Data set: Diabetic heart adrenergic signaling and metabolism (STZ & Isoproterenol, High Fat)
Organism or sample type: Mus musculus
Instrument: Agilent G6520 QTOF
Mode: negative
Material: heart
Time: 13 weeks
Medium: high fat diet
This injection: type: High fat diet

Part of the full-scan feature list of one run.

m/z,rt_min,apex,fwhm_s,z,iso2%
626.515,1.62,1.5e4,47,1,46
247.037,1.72,5.2e3,10,1,-
575.316,1.82,9.5e3,20,-,-
549.298,1.82,5.0e3,21,-,-
457.228,1.89,7.7e3,18,1,-
602.313,1.90,3.0e4,19,1,77
554.326,1.90,3.0e4,18,1,-
578.320,1.90,2.7e4,20,1,80
628.321,1.90,2.3e4,17,1,25
409.228,1.90,1.3e4,16,1,-
481.228,1.90,1.0e4,18,-,-
433.229,1.90,7.6e3,18,1,-
556.311,1.92,2.8e4,17,1,-
530.292,1.92,1.7e4,22,1,39
552.304,1.92,9.7e3,21,1,-
480.299,1.92,7.3e3,21,-,-
627.517,1.92,7.3e3,17,-,-
584.345,1.92,4.8e3,15,-,-
626.334,1.94,3.0e4,19,1,-
437.251,1.94,9.0e3,16,1,52
435.243,1.94,8.8e3,16,1,-
995.991,1.95,3.3e4,17,1,5
598.303,1.95,6.9e3,17,1,-
528.297,1.95,5.9e3,20,1,-
277.117,1.97,1.4e4,19,1,12
541.355,1.97,7.7e3,16,-,-
558.316,1.97,6.8e3,23,1,30
727.979,1.97,6.0e3,18,1,-
590.540,1.98,1.4e4,15,1,13
59.013,2.00,2.8e4,19,-,-
309.217,2.00,1.5e4,15,1,-
327.226,2.00,1.2e4,17,1,-
331.258,2.00,8.9e3,14,1,11
305.241,2.00,6.0e3,16,1,-
463.293,2.00,4.9e3,19,-,-
415.297,2.02,4.2e4,19,1,18
283.257,2.02,3.9e4,16,1,-
389.263,2.02,1.4e4,18,1,-
329.244,2.02,1.1e4,15,1,-
461.280,2.02,1.0e4,19,-,-
